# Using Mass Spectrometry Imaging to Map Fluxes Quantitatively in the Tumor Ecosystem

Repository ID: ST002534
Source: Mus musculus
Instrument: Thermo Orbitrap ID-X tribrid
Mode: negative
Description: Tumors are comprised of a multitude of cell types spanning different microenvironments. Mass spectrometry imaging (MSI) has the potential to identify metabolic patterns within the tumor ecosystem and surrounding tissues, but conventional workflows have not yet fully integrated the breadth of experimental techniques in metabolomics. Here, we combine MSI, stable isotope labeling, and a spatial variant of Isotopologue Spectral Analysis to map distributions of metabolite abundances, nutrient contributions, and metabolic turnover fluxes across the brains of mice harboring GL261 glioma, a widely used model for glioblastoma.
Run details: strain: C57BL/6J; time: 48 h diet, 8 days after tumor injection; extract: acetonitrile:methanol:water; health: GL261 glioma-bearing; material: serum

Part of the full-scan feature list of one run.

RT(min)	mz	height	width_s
7.79	268.968	3.0e3	9
7.82	96.970	1.1e5	13
7.82	87.009	3.8e4	15
7.82	116.072	1.9e4	13
7.82	166.055	1.8e4	11
7.82	170.991	1.0e4	11
7.82	171.103	9.5e3	15
7.82	118.993	8.9e3	26
7.82	129.056	8.6e3	31
7.82	92.036	7.3e3	29
7.82	143.108	6.6e3	18
7.82	449.069	6.4e3	15
7.82	101.024	6.2e3	31
7.82	88.040	5.7e3	20
7.82	101.061	5.4e3	31
7.82	252.983	4.9e3	18
7.82	157.087	4.9e3	26
7.82	107.934	4.8e3	11
7.82	450.073	4.6e3	15
7.82	170.994	4.3e3	20
7.82	135.974	3.9e3	29
7.82	75.962	3.2e3	44
7.82	210.984	2.9e3	9
7.82	255.225	2.9e3	13
7.86	156.947	1.1e5	29
7.86	448.066	6.7e3	15
7.86	79.957	4.8e3	18
7.86	132.868	3.2e3	18
7.90	91.031	4.1e4	15
7.90	176.044	9.6e3	20
7.90	194.939	7.4e3	26
7.90	199.172	6.2e3	33
7.90	224.983	5.8e3	46
7.90	255.242	5.3e3	48
7.90	112.987	5.2e3	42
7.90	265.042	4.6e3	13
7.90	228.205	3.3e3	42
7.90	118.998	3.2e3	15
7.90	109.041	2.9e3	42
7.93	96.970	9.7e4	9
